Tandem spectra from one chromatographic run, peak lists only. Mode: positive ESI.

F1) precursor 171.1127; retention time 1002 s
strong (>30%): 125.1076 171.1131
medium (5-30%): 55.0547 57.0578 72.0445 84.0809 89.0708 108.0804 111.0921
weak (<5%): 72.0810 83.0858 100.1124 102.0870 126.0916

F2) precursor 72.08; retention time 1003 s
strong (>30%): 72.0810
medium (5-30%): 55.0547 57.0578
weak (<5%): 53.0389 56.0497

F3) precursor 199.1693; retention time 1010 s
strong (>30%): 69.0699 111.1173
medium (5-30%): 53.0026 55.0547
weak (<5%): 57.0700 71.0491 83.0858 158.1548 199.1685

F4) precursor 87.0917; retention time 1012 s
strong (>30%): 70.0650
medium (5-30%): 53.0390 58.0655 87.0919
weak (<5%): 65.0949

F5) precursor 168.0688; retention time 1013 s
strong (>30%): 89.0595 168.0677
medium (5-30%): 95.0600 123.0107 164.9340

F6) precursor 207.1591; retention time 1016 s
strong (>30%): 57.0700 89.0596
medium (5-30%): 55.0546 101.0963 107.0708 133.0857
weak (<5%): 158.9425

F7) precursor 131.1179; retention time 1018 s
strong (>30%): 72.0811 114.0911
medium (5-30%): 72.0447 131.1173
weak (<5%): 55.0543 62.9293

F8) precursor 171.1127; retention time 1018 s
strong (>30%): 125.1075 171.1131
medium (5-30%): 55.0547 57.0578 72.0445 89.0707 108.0804 111.0916 154.0866
weak (<5%): 68.0496 70.0649 72.0810 83.0858 84.0809 92.1242 102.9385 126.0916 144.0815

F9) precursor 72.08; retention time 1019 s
strong (>30%): 72.0810
medium (5-30%): 55.0547 57.0578
weak (<5%): 53.0389

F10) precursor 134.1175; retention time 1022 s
strong (>30%): 60.0811 72.0810 134.1167
weak (<5%): 121.0002

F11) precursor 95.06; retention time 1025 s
strong (>30%): 53.9977 54.0341 95.0600
medium (5-30%): 62.8890 78.0344

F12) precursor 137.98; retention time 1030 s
strong (>30%): 107.0729
medium (5-30%): 63.9045 96.9569 120.0801

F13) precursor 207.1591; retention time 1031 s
strong (>30%): 57.0700 89.0595
medium (5-30%): 53.0026 55.0542 73.0649 83.0857 101.0963 133.0857 143.8979 151.0975 165.1128
weak (<5%): 56.9675

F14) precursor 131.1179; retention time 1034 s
strong (>30%): 72.0811 114.0911
medium (5-30%): 62.9295 72.0444 107.9505 131.1172
weak (<5%): 60.0443 64.0054 70.0649 87.0911 88.0753 89.9397 116.0817 121.9654 128.9653

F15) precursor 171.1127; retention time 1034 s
strong (>30%): 125.1075 171.1132
medium (5-30%): 55.0546 57.0577 72.0445 84.0809 89.0707 108.0804 111.0921
weak (<5%): 58.0655 68.0496 68.9986 70.0649 72.0810 83.0850 93.8851 98.9549 123.1648

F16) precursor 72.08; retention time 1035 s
strong (>30%): 72.0809
medium (5-30%): 55.0547 57.0578
weak (<5%): 53.0389 56.0497 67.0799

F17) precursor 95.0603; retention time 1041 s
strong (>30%): 53.9977 95.0600
medium (5-30%): 54.0341 68.0496

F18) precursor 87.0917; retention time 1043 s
strong (>30%): 70.0650
medium (5-30%): 53.0390 58.0654 87.0920

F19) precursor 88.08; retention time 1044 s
strong (>30%): 70.0649 88.0760
weak (<5%): 53.0389 60.0809 71.0491 71.0685

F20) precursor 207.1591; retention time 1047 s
strong (>30%): 57.0700 89.0594
medium (5-30%): 55.0546 101.0963 133.0857 145.1221 190.0783
weak (<5%): 50.9513

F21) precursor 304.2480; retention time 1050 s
strong (>30%): 69.0700 111.1163
medium (5-30%): 53.0027 55.0547 199.1683
weak (<5%): 57.0700 71.0491 83.0857

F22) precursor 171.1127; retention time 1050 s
strong (>30%): 125.1076 171.1132
medium (5-30%): 57.0573 72.0444 84.0809 89.0706 108.0804 111.0919
weak (<5%): 55.0546 72.0810 80.0490 83.0857 96.0415 100.1124 114.0899 126.0902 126.9106 154.0865

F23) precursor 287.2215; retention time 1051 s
strong (>30%): 69.0699 111.1172
medium (5-30%): 53.0026 55.0546
weak (<5%): 71.0491 134.0005

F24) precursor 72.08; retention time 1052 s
strong (>30%): 72.0809
medium (5-30%): 55.0547 57.0577
weak (<5%): 53.0388 56.0497

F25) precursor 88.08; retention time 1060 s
strong (>30%): 70.0654
medium (5-30%): 71.0684
weak (<5%): 53.0022 53.0388 53.0660 59.8993 71.0491

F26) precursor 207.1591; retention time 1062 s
strong (>30%): 57.0702 89.0595
medium (5-30%): 55.0546 57.0332 63.8991 101.0963 108.8691 133.0857 151.0957 161.0306

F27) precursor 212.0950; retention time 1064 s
strong (>30%): 212.0956
medium (5-30%): 58.0656 72.0806 90.0913 123.0109
weak (<5%): 53.0022 59.0493 70.0648 88.0755 141.0225 168.0683

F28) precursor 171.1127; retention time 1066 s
strong (>30%): 125.1076 171.1133
medium (5-30%): 55.0542 57.0577 72.0446 84.0802 89.0707 108.0804 111.0918
weak (<5%): 67.0544 70.0649 72.0810 83.0850 113.1068 142.0864 154.0866

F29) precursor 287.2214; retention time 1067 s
strong (>30%): 69.0699 111.1172
medium (5-30%): 55.0546
weak (<5%): 53.0026 80.0314 83.0857 171.9230

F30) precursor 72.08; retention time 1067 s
strong (>30%): 72.0809
medium (5-30%): 55.0547 57.0578
weak (<5%): 53.0389 56.0497 57.9151

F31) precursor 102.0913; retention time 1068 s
strong (>30%): 58.0655 102.0909
medium (5-30%): 61.0397 74.0963
weak (<5%): 56.0497 57.0446 57.0700 72.0810 84.0809 85.0642

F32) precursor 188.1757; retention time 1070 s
strong (>30%): 72.0810 100.0754 171.1495 188.1756
medium (5-30%): 64.9273 114.0910 123.9648
weak (<5%): 66.9410

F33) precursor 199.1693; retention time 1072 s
strong (>30%): 69.0699 111.1173
medium (5-30%): 53.0027 55.0547
weak (<5%): 67.0543 71.0491 74.0963 83.0857 199.1685

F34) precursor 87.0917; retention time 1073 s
strong (>30%): 70.0650
medium (5-30%): 53.0390 58.0654 87.0919

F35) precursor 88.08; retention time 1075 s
strong (>30%): 70.0654
medium (5-30%): 71.0684
weak (<5%): 53.0026 53.0388 58.0654 60.0809 71.0491 76.9243

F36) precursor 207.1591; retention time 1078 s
strong (>30%): 57.0700 89.0595
medium (5-30%): 55.0546 94.9677 101.0963 107.0697 133.0857 151.0975

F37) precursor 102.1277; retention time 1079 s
strong (>30%): 58.0656 102.1280
medium (5-30%): 61.0398 74.0966
weak (<5%): 57.0450 57.0700 71.0730 72.0804 85.0649

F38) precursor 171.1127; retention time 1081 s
strong (>30%): 125.1076 171.1131
medium (5-30%): 55.0546 72.0445 84.0809 89.0706 108.0803 111.0918
weak (<5%): 57.0577 58.0650 72.0809 83.0857 100.1124

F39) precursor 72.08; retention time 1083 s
strong (>30%): 72.0809
medium (5-30%): 55.0546 57.0577
weak (<5%): 53.0388 56.0497 56.9556

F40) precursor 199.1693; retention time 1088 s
strong (>30%): 69.0699 111.1173
medium (5-30%): 53.0027 55.0547
weak (<5%): 57.0516 57.0700 71.0491 83.0857 156.9077 158.1547

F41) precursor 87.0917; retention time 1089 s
strong (>30%): 70.0649
medium (5-30%): 53.0389 58.0654 87.0918

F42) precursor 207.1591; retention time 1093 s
strong (>30%): 57.0701 89.0595
medium (5-30%): 55.0546 101.0963 133.0857
weak (<5%): 53.0268

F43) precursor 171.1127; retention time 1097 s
strong (>30%): 125.1073 171.1130
medium (5-30%): 55.0546 57.0577 72.0444 84.0809 89.0706 108.0803 111.0916
weak (<5%): 83.0850 100.1124

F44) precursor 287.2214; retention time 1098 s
strong (>30%): 69.0699 111.1173
medium (5-30%): 53.0026 55.0546
weak (<5%): 78.0004 99.9529

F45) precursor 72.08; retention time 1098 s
strong (>30%): 72.0809
medium (5-30%): 55.0547 57.0578
weak (<5%): 53.0389

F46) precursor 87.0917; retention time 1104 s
strong (>30%): 70.0650
medium (5-30%): 53.0390 58.0655 87.0918

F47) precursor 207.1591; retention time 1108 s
strong (>30%): 57.0704 89.0594
medium (5-30%): 55.0546 72.9590 83.0857 101.0963 133.0857 151.0975 202.8717

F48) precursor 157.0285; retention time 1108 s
strong (>30%): 56.9651
medium (5-30%): 70.0649 97.9910 113.1068 116.0022

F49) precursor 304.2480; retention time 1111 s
strong (>30%): 69.0700 111.1163
medium (5-30%): 55.0547 199.1681 212.0953
weak (<5%): 53.0027 71.0491 74.0964 83.0857 114.0656 200.1719 207.1591 267.1709 287.2202

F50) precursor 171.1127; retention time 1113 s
strong (>30%): 125.1075 171.1131
medium (5-30%): 57.0573 72.0446 89.0707 108.0804 111.0919
weak (<5%): 55.0546 70.0649 83.0857 84.0809 100.1114 113.1068 126.0915 154.0865 156.2017

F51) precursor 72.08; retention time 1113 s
strong (>30%): 72.0809
medium (5-30%): 55.0547 57.0578
weak (<5%): 53.0389 56.0497

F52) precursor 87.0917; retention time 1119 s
strong (>30%): 70.0650
medium (5-30%): 53.0390 58.0655 87.0918

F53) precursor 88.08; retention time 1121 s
strong (>30%): 70.0649 88.0760
medium (5-30%): 71.0684
weak (<5%): 53.0022 53.0388 58.0654 68.0645 71.0491

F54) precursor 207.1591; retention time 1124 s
strong (>30%): 57.0701 89.0596
medium (5-30%): 55.0546 79.0297 99.0577 101.0963 133.0857 145.1221 151.0975 161.0403 178.7909

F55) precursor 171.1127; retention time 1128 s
strong (>30%): 125.1076 171.1132
medium (5-30%): 57.0573 72.0445 89.0706 108.0805 111.0919
weak (<5%): 55.0546 56.0497 60.9714 70.0649 83.0857 84.0809 98.0969 114.0910

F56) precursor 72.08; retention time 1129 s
strong (>30%): 72.0809
medium (5-30%): 55.0547 57.0578
weak (<5%): 56.0497

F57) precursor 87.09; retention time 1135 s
strong (>30%): 70.0650
medium (5-30%): 53.0390 58.0654 87.0919

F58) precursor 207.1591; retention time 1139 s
strong (>30%): 57.0701 89.0594
medium (5-30%): 55.0546 83.0850 101.0963 133.0857 143.0308 151.0975 165.1129 173.1569

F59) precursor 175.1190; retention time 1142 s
strong (>30%): 70.0649 175.1185
medium (5-30%): 60.0557 116.0709 158.0925
weak (<5%): 56.9650 89.9389 160.8524

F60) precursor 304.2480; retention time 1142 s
strong (>30%): 69.0700 111.1163
medium (5-30%): 53.0028 55.0548 199.1682
weak (<5%): 71.0491 83.0850

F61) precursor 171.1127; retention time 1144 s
strong (>30%): 72.0446 125.1076 171.1131
medium (5-30%): 55.0546 57.0577 84.0809 89.0706 108.0803 111.0921
weak (<5%): 56.0497 72.0809 83.0857 86.0861 100.1114 122.1482 154.0865

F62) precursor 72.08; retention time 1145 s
strong (>30%): 72.0810
medium (5-30%): 55.0547 57.0574
weak (<5%): 53.0389 56.0497 56.0525

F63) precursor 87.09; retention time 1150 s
strong (>30%): 70.0650
medium (5-30%): 53.0390 87.0919
weak (<5%): 58.0655 65.9978

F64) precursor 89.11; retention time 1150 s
strong (>30%): 72.0810
medium (5-30%): 55.0547 57.0573 72.0444

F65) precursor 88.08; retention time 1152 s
strong (>30%): 70.0650 88.0760
weak (<5%): 53.0026 53.0389 57.9963 60.0809 71.0491 71.0684

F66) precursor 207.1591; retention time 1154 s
strong (>30%): 57.0700 89.0595
medium (5-30%): 55.0546 79.9737 83.0850 101.0963 133.0857
weak (<5%): 53.0378 84.9601

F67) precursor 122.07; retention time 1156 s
strong (>30%): 122.0727
medium (5-30%): 58.0656 62.9999
weak (<5%): 51.9225 59.0730 94.0545 107.0729

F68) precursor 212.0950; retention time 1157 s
strong (>30%): 212.0957
medium (5-30%): 58.0652 72.0805 90.0915 123.0109
weak (<5%): 53.0022 59.0494 70.0649 88.0755 141.0209 168.0683

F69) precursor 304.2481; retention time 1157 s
strong (>30%): 69.0700 111.1163
medium (5-30%): 53.0027 55.0547 199.1680
weak (<5%): 71.0491 83.0856

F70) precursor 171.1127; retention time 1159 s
strong (>30%): 125.1077 171.1132
medium (5-30%): 55.0546 57.0573 72.0446 84.0809 89.0707 108.0804 111.0918
weak (<5%): 56.0497 58.9994 83.0858 153.1026

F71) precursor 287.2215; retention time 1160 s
strong (>30%): 69.0700 111.1164
medium (5-30%): 53.0026 55.0546
weak (<5%): 120.0602 127.1524 265.2841

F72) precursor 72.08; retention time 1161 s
strong (>30%): 55.0547 72.0810
medium (5-30%): 57.0577
weak (<5%): 53.0385 56.0497

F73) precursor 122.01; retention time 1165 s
strong (>30%): 58.0657
medium (5-30%): 51.9023 59.0730 62.9999

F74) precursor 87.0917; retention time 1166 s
strong (>30%): 70.0649
medium (5-30%): 53.0389 58.0656 87.0917

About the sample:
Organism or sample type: Homo sapiens
Instrument: Q Exactive
This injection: material: urine; smoking: ExSmoker; method: pHILIC, Q Exactive, positive mode MS/MS; extract: chloroform/methanol/water (1:3:1); clinical group: resistant hypertension patients
Project: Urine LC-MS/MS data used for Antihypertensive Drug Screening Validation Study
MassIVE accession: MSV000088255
